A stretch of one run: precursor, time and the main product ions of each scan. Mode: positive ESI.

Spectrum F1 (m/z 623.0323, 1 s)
540.0046   100
623.0322   88
477.9913   37
558.0170   31
475.9927   23
393.9716   23
455.9855   20
331.9499   15
413.9760   15
415.9724   14
541.0099   12
351.9578   12
289.9429   8
457.9834   8
478.9866   5
353.9586   5
391.9759   5
287.9462   5
373.9628   5
333.9469   5
269.9334   4
125.9906   4

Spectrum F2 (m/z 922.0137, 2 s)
922.0201   100
301.1426   5
677.9742   3
344.2354   2
622.0254   2
715.8752   2

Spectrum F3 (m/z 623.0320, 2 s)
540.0068   100
623.0307   92
477.9878   42
558.0175   41
393.9677   24
455.9865   24
475.9939   21
413.9767   17
415.9703   15
331.9520   12
541.0055   12
351.9599   11
289.9414   8
457.9846   6
353.9534   6
287.9442   5
333.9437   5
395.9608   5
290.9290   5
125.9925   5
559.0158   4
478.9889   4

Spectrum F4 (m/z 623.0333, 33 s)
540.0057   100
623.0306   94
477.9886   42
558.0161   35
393.9692   29
475.9924   26
455.9853   21
415.9716   15
331.9516   13
413.9750   13
541.0109   12
351.9636   8
289.9411   8
457.9770   8
353.9528   7
333.9492   6
478.9875   6
291.9368   5
290.9243   5
329.9558   5
395.9673   5
287.9476   5

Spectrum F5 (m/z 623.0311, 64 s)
540.0055   100
623.0322   99
477.9888   39
558.0152   33
475.9910   25
393.9700   25
455.9871   22
413.9777   18
415.9727   16
331.9540   15
541.0085   13
351.9627   12
457.9838   9
289.9417   8
478.9871   7
373.9640   5
290.9244   5
269.9360   5
287.9483   5
353.9491   5
125.9914   5
559.0091   4

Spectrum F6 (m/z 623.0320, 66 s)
540.0057   100
623.0330   83
477.9883   36
558.0163   34
393.9686   25
475.9939   21
455.9892   20
415.9714   15
413.9760   12
331.9521   12
541.0065   11
351.9601   10
457.9816   7
289.9428   6
353.9529   6
478.9933   5
290.9259   5
291.9368   5
287.9451   5
373.9630   5
333.9522   4
309.9534   4

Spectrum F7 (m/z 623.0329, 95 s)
540.0057   100
623.0322   88
477.9879   38
558.0138   35
393.9698   25
475.9943   22
455.9887   20
413.9778   16
331.9552   15
415.9707   12
541.0102   11
351.9564   10
457.9837   7
289.9427   6
287.9486   5
353.9546   5
559.0202   5
291.9391   5
373.9645   5
333.9472   5
269.9366   5
290.9288   4

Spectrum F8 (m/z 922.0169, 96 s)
922.0134   100
301.1406   10
622.0141   4
789.9757   3
790.0154   2
453.8887   2
565.9548   2
677.9633   2
744.6824   2
414.2516   2

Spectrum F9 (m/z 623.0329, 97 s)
623.0322   100
540.0059   97
477.9886   44
558.0152   33
393.9698   23
475.9923   21
455.9879   20
413.9773   17
415.9724   17
331.9528   15
541.0102   13
351.9626   10
289.9426   9
457.9876   6
559.0221   5
287.9458   5
353.9576   5
291.9429   5
269.9370   5
395.9712   5
290.9281   4
329.9517   4

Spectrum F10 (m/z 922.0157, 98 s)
922.0150   100
677.9649   4
301.1246   3
302.1349   3
789.9910   3
770.0233   2
321.9267   2

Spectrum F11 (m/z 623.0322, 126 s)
540.0060   100
623.0327   92
477.9903   36
558.0186   30
475.9955   23
455.9834   22
393.9702   21
413.9789   16
331.9548   13
541.0123   13
415.9731   12
351.9565   8
289.9378   7
457.9841   6
478.9815   6
287.9473   5
559.0263   5
352.9397   5
373.9597   4
269.9373   4
395.9599   4
291.9380   4

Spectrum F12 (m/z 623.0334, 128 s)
540.0070   100
623.0316   95
477.9888   33
558.0177   29
393.9691   22
475.9937   22
455.9872   16
413.9783   15
415.9716   12
541.0101   11
351.9582   10
331.9540   9
457.9818   8
289.9407   7
478.9863   6
353.9522   6
290.9287   5
269.9409   5
395.9689   5
352.9399   5
287.9449   4
559.0235   4

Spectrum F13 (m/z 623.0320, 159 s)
623.0314   100
540.0057   90
477.9886   36
558.0165   25
393.9693   20
475.9917   19
415.9720   16
455.9879   16
413.9743   15
541.0042   12
331.9529   11
457.9813   7
289.9416   7
351.9553   7
478.9807   6
395.9655   5
353.9549   5
559.0192   4
329.9562   4
291.9380   4
290.9228   4
287.9490   3

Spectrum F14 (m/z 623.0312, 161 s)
623.0317   100
540.0053   94
477.9887   41
558.0171   28
475.9935   23
393.9648   18
455.9864   16
413.9752   15
541.0094   15
415.9715   13
331.9537   10
351.9571   8
457.9821   7
289.9424   5
311.9502   5
602.0283   5
478.9903   5
352.9439   5
373.9613   5
287.9503   4
395.9670   4
559.0147   4

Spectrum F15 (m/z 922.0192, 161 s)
922.0146   100
301.0711   49
302.0765   8
301.1394   6
302.1525   5
677.9837   4
790.0266   3
644.0175   3
280.0908   3
319.0883   2
303.0732   2
524.8720   2
686.2782   2
789.9106   2
625.1469   2
871.9808   2

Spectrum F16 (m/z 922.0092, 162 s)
922.0114   100
301.0729   31
789.9905   5
301.1316   3
302.0763   3
302.1071   2
652.2938   2
678.9561   2
337.1142   2
653.8717   2
918.2521   2
528.8246   2

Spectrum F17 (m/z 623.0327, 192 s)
540.0066   100
623.0313   98
477.9893   38
558.0170   34
393.9698   24
475.9911   21
455.9854   19
413.9777   16
415.9760   15
541.0090   13
331.9511   11
351.9618   9
457.9849   7
289.9448   7
353.9580   6
395.9651   5
333.9493   5
287.9478   5
478.9753   5
373.9690   5
329.9589   5
559.0180   5

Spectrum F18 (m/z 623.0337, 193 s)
540.0051   100
623.0325   98
477.9900   33
558.0170   30
475.9930   23
393.9689   22
455.9863   16
413.9706   14
415.9680   13
331.9529   12
541.0048   10
289.9379   9
351.9623   8
559.0114   7
333.9443   6
478.9843   6
457.9819   5
353.9537   5
291.9369   4
125.9925   4
395.9669   4
352.9431   4

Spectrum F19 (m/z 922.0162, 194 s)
922.0209   100
301.1478   5
301.1279   5
789.9801   5
245.0845   3
747.3102   3
507.0678   2

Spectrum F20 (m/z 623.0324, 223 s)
540.0067   100
623.0317   93
477.9898   38
558.0177   29
475.9914   23
393.9713   21
455.9862   19
413.9752   14
415.9675   14
541.0120   13
331.9509   10
351.9590   10
289.9425   7
457.9862   7
353.9490   6
287.9474   5
478.9796   5
291.9393   4
290.9230   4
395.9651   4
391.9776   3
309.9527   3

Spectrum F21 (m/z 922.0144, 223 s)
922.0143   100
301.1346   11
790.0180   4
375.2225   3
622.0403   2
664.9398   2

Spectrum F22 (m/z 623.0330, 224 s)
623.0322   100
540.0051   98
477.9884   39
558.0168   38
475.9941   28
393.9702   24
455.9877   22
413.9750   16
331.9532   13
541.0098   13
415.9731   13
351.9582   10
289.9417   7
457.9795   7
353.9510   7
269.9368   6
559.0234   5
291.9405   5
395.9579   5
352.9392   5
329.9590   5
333.9496   5

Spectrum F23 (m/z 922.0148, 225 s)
922.0089   100
301.1386   13
789.9994   5
302.1342   3

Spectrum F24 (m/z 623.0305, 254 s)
540.0068   100
623.0311   95
477.9900   39
558.0205   36
475.9952   29
393.9681   20
415.9730   19
455.9880   17
541.0106   15
413.9782   14
331.9525   13
289.9399   8
351.9579   8
457.9827   7
287.9448   6
395.9697   5
373.9634   5
291.9376   5
245.9404   5
414.9645   5
329.9583   4
333.9483   4

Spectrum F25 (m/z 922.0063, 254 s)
922.0123   100
301.1432   5
301.1086   5
644.0178   4
789.9899   4
302.1346   4
400.9452   3

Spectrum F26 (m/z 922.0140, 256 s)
922.0118   100
301.1421   16
508.8767   3

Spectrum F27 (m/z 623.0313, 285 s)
623.0303   100
540.0061   99
477.9888   41
558.0176   36
393.9675   23
475.9908   20
455.9886   19
413.9777   15
541.0099   13
331.9526   13
415.9693   13
289.9452   11
351.9594   11
457.9802   7
478.9903   6
559.0147   6
333.9490   6
125.9932   5
395.9698   5
353.9536   5
371.9618   5
411.9807   5

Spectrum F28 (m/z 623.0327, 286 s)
540.0063   100
623.0328   87
477.9890   41
558.0180   31
393.9714   25
475.9922   24
455.9829   18
331.9572   16
541.0124   15
413.9775   15
415.9699   13
289.9429   9
351.9584   8
353.9466   7
478.9844   7
245.9360   5
557.9473   5
559.0178   5
457.9805   5
311.9492   5
391.9717   5
269.9356   5

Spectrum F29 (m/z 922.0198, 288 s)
922.0173   100
301.1482   6
789.9764   5
292.9431   4
140.0740   3
791.9576   3
789.9112   3

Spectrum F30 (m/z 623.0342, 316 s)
623.0311   100
540.0047   100
477.9884   38
558.0184   37
393.9663   25
455.9896   20
475.9919   19
413.9801   14
331.9560   14
541.0129   13
415.9699   12
351.9544   10
457.9874   6
329.9588   6
289.9386   6
290.9285   6
309.9491   5
478.9852   5
395.9576   5
353.9550   5
373.9635   5
287.9441   4

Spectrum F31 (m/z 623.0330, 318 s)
540.0065   100
623.0320   85
477.9898   31
475.9948   28
393.9705   24
558.0225   23
455.9860   18
413.9747   18
415.9720   13
351.9603   11
541.0051   11
331.9510   10
457.9852   7
353.9512   7
333.9462   6
559.0151   6
289.9357   6
290.9260   5
287.9442   5
391.9768   5
352.9370   4
478.9737   4

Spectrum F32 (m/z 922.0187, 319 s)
922.0209   100
301.1421   16
789.9968   6
677.9782   5
707.8473   5
454.9376   5
351.8781   5
344.0734   4

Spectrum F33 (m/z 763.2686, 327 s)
437.1934   100
438.2030   15
184.0690   11
437.0957   7
439.1756   7
140.0606   6
295.0999   5
564.8297   4
405.9950   4

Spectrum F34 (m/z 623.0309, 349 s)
623.0325   100
540.0060   94
477.9890   45
558.0196   34
475.9900   21
393.9704   20
455.9854   18
413.9768   15
415.9731   14
541.0098   12
331.9514   8
351.9590   8
457.9833   7
289.9449   6
291.9396   6
373.9608   5
478.9874   5
353.9484   5
352.9412   5
204.9751   4
395.9737   4
269.9339   4

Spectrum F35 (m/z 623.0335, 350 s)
540.0058   100
623.0308   84
477.9863   38
558.0155   33
415.9731   21
393.9699   19
475.9904   17
413.9790   16
541.0043   15
455.9836   14
331.9506   10
289.9450   10
395.9690   7
351.9619   7
457.9771   5
287.9414   5
269.9359   5
353.9627   5
478.9796   4
329.9577   4
291.9371   4
414.9672   4

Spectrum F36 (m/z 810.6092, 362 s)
184.0738   100
146.9826   36
135.0073   16
627.5178   11
185.0825   10
751.5504   10
810.6108   8
605.5323   8
605.5699   7
207.9985   7
187.0565   7
538.7646   6
751.4993   6
184.0085   6
466.8224   6
133.0338   6
186.1199   6

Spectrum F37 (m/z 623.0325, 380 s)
623.0329   100
540.0052   98
477.9842   39
558.0193   30
475.9916   23
393.9699   20
415.9689   15
455.9866   14
541.0119   12
331.9545   12
413.9791   11
457.9883   10
289.9437   10
351.9618   10
247.9222   8
416.9614   7
333.9501   6
353.9583   6
478.9669   6
290.9262   6
301.1381   6
352.9354   5

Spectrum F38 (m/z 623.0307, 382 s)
540.0035   100
623.0353   87
477.9865   40
558.0182   37
393.9682   34
475.9941   23
455.9871   19
415.9719   16
413.9778   13
351.9557   13
541.0118   12
331.9536   11
291.9357   7
478.9867   7
395.9626   7
287.9488   7
373.9694   7
289.9379   6
329.9451   6
353.9535   6
457.9822   5
559.0308   5

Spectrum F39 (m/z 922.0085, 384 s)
301.1399   100
922.0150   43
302.1497   28
644.0156   10
135.0029   6
338.9362   5
226.9379   4
245.0755   4
314.9917   4
507.1089   4
185.0788   4

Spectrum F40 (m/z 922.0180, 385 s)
301.1369   100
922.0195   55
302.1377   16
302.0936   11
314.9972   8
644.0273   7
135.0057   7
645.0356   5
270.9711   5
294.9402   5
811.6204   5
262.9379   5
840.4084   4

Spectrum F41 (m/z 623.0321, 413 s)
540.0040   100
623.0334   82
477.9885   35
558.0148   32
393.9724   24
475.9922   22
455.9823   20
413.9778   19
331.9541   16
415.9701   14
541.0071   12
351.9531   10
289.9405   9
457.9815   8
395.9629   7
352.9465   6
269.9355   5
478.9863   5
290.9253   5
373.9578   5
416.9664   5
353.9525   5

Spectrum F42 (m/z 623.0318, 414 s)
540.0079   100
623.0302   77
477.9887   43
558.0174   37
475.9883   27
393.9658   25
455.9830   22
415.9718   20
413.9767   18
351.9581   14
331.9503   13
541.0077   12
457.9797   11
287.9468   9
291.9376   8
292.9258   7
245.9344   7
479.0006   7
289.9189   6
125.9901   6
289.9501   6
352.9291   6

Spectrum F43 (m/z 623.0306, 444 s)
540.0059   100
623.0291   79
477.9897   45
393.9738   28
558.0139   28
455.9865   25
475.9950   20
331.9565   19
413.9794   17
415.9717   16
351.9542   13
541.0079   12
559.0144   9
457.9913   9
287.9514   8
289.9410   7
395.9713   7
539.8982   7
290.9301   7
333.9478   6
329.9540   6
291.9382   5

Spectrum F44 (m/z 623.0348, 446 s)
540.0071   100
623.0305   88
558.0172   42
477.9891   41
455.9900   27
475.9919   23
393.9696   22
331.9500   21
413.9766   20
415.9704   16
351.9550   13
204.9767   8
333.9515   8
289.9411   8
478.9769   8
540.9963   8
353.9547   8
414.9637   7
457.9794   7
269.9307   7
125.9905   7
394.9653   6

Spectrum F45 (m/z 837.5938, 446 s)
184.0711   100
146.9833   37
185.0768   16
653.5419   14
652.6068   13
776.6013   12
776.5715   10
208.0015   10
651.5272   9
777.5956   9
776.4988   8
654.5205   8
653.6138   7
777.5331   7
747.4695   7
631.5703   7
835.5220   5
795.6245   5
652.5311   5
629.5324   5
294.9464   5
315.0098   5

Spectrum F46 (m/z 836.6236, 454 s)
184.0719   100
146.9806   37
185.0720   14
652.5871   14
207.9927   11
652.5164   10
653.5405   10
836.6318   9
226.9539   9
653.4642   8
777.6004   7
778.5439   7
200.9487   6
654.5816   6
776.5910   5
653.6236   5
134.9992   5
186.0838   5
226.9236   5
777.5300   5
123.1214   5
651.5316   5

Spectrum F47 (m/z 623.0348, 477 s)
540.0018   100
623.0356   77
477.9868   42
455.9854   29
475.9911   29
393.9649   29
558.0096   26
415.9712   20
413.9811   15
541.0157   14
289.9390   13
331.9508   12
395.9683   11
540.9753   11
477.9333   10
291.9387   8
245.9176   8
457.9931   8
352.9448   8
287.9395   8
559.0082   8
351.9601   7

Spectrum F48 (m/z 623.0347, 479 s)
540.0084   100
623.0321   91
477.9894   57
558.0126   41
393.9765   22
475.9915   22
413.9732   21
455.9808   16
331.9574   15
415.9801   13
541.0065   12
478.9951   10
289.9407   8
290.9282   8
559.0303   8
415.9531   7
329.9600   7
204.9712   7
292.9253   7
351.9619   7
125.9942   6
269.9426   6

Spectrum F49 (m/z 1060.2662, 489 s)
1060.2557   100
810.5847   20
158.9704   13
811.6115   12
514.8757   11
146.9790   10
240.0987   10
184.0761   10
810.4724   9
811.5676   9
752.5283   8
627.5448   8
226.9368   7
285.0070   6
300.0609   6
751.5125   6
355.0686   6
811.5196   5
812.5939   5
298.0617   5

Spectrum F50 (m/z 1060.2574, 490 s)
1060.2642   100
810.5984   24
226.9523   16
811.6169   11
146.9799   11
751.5439   10
270.9652   10
239.0981   10
184.0673   9
456.8295   9
751.4996   9
810.5516   8
812.6353   7
879.6138   7
200.9554   7
584.8525   6
674.7927   6
692.8237   6
169.0584   6
226.0044   6
514.9203   6
627.5037   6

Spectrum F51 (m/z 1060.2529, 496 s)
1060.2555   100
810.5978   14
811.6152   5
239.0798   5
167.0523   5
751.5138   4
811.5708   4
628.5197   3
226.9519   3
200.9503   3
355.0580   3
240.0868   3
301.0674   3
811.5052   3
378.9109   3
488.8900   3
300.0551   3
752.4411   3
299.0546   3
725.5774   3
657.8063   3
357.0710   3

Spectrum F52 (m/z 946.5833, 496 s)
810.5938   100
146.9835   40
811.5876   39
751.5118   28
628.5422   21
627.5425   17
752.5189   16
808.5837   15
628.4935   13
200.9558   9
605.5530   9
629.5299   8
753.5519   8
812.6329   8
625.5326   8
200.9314   7
135.0022   7
600.8862   7
388.8596   7
406.9338   7
146.9469   6
268.9832   6

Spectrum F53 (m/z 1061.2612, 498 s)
1061.2577   100
1059.2595   99
811.6034   12
810.5914   10
1059.1163   9
146.9843   7
226.9550   6
299.0623   5
200.9502   5
751.4836   4
1059.0562   4
378.9138   3
446.8998   3
336.9239   3
613.5209   3
627.5318   3
812.6162   3
184.0715   3
359.0173   3
809.5609   3
239.0962   3
216.9293   3

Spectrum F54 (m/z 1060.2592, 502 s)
1060.2653   100
146.9802   9
226.9519   8
355.0657   8
810.6139   6
810.5395   6
811.5705   6
299.0401   4
239.0992   4
158.9676   4
582.8947   4
378.9053   4
627.5192   4
240.0970   3
299.0758   3
836.6377   3
836.6048   3
429.0760   3
752.5343   3
924.3115   3
564.7399   3
812.5996   3

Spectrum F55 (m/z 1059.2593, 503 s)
1059.2617   100
810.5864   15
239.0917   10
751.5204   10
226.9536   10
356.0778   7
355.0656   7
167.0611   7
158.9666   6
811.6131   6
627.5410   6
200.9554   5
240.0910   5
359.0239   5
361.0201   4
135.0021   4
430.0768   4
514.8862   4
582.8724   4
270.9536   4
752.5251   3
357.0711   3

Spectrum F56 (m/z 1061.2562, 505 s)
1059.2548   100
1061.2561   85
810.5525   8
810.6125   8
226.9539   6
751.5362   6
627.5523   4
811.5978   4
355.0663   4
146.9854   3
514.8837   3
810.4685   3
751.4985   3
836.6416   3
514.8369   3
200.9413   3
808.5735   2
811.5386   2
574.8739   2
852.6056   2
164.9206   2
222.0655   2

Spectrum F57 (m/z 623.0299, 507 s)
540.0070   100
623.0237   93
477.9860   64
558.0109   39
393.9670   35
455.9792   28
475.9964   28
413.9750   27
289.9479   20
415.9725   19
226.9491   17
541.0103   16
351.9618   15
331.9484   13
333.9573   13
248.9801   10
247.9309   9
393.8987   8
332.9380   8
309.9523   8
333.9281   8
373.9709   8

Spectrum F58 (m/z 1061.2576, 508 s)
1059.2540   100
1061.2551   90
810.5915   9
1059.0912   8
811.5968   5
226.9546   5
146.9827   5
239.0967   4
808.5881   3
751.5370   2
240.0954   2
300.0654   2
158.9649   2
226.9202   2
299.0671   2
582.8723   2
812.5923   2
1058.8650   2
777.5109   2
184.0761   2
301.0529   2
357.0606   2

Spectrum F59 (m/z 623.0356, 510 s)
540.0063   100
623.0328   70
477.9877   53
558.0197   45
475.9924   39
413.9766   28
393.9701   27
415.9649   17
351.9606   17
455.9781   17
391.9765   15
541.0280   15
291.9412   14
331.9525   13
540.9993   12
290.9278   12
539.9136   12
226.9510   10
559.0237   9
373.9594   8
289.9486   8
123.9995   8

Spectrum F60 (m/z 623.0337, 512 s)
540.0024   100
623.0312   95
558.0013   37
475.9861   35
477.9831   32
393.9704   30
455.9891   19
541.0309   15
287.9417   12
413.9794   12
331.9531   12
457.9794   12
351.9539   10
216.9228   10
494.0082   9
394.9697   9
478.9907   9
226.9468   9
415.9703   9
329.9537   8
478.9579   8
291.9323   8

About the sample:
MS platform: maXis
Method: positive mode LC-MS/MS, maXis
Run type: blank
Title: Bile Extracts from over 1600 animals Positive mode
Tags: Bile Acids, Animals, Bile Salts
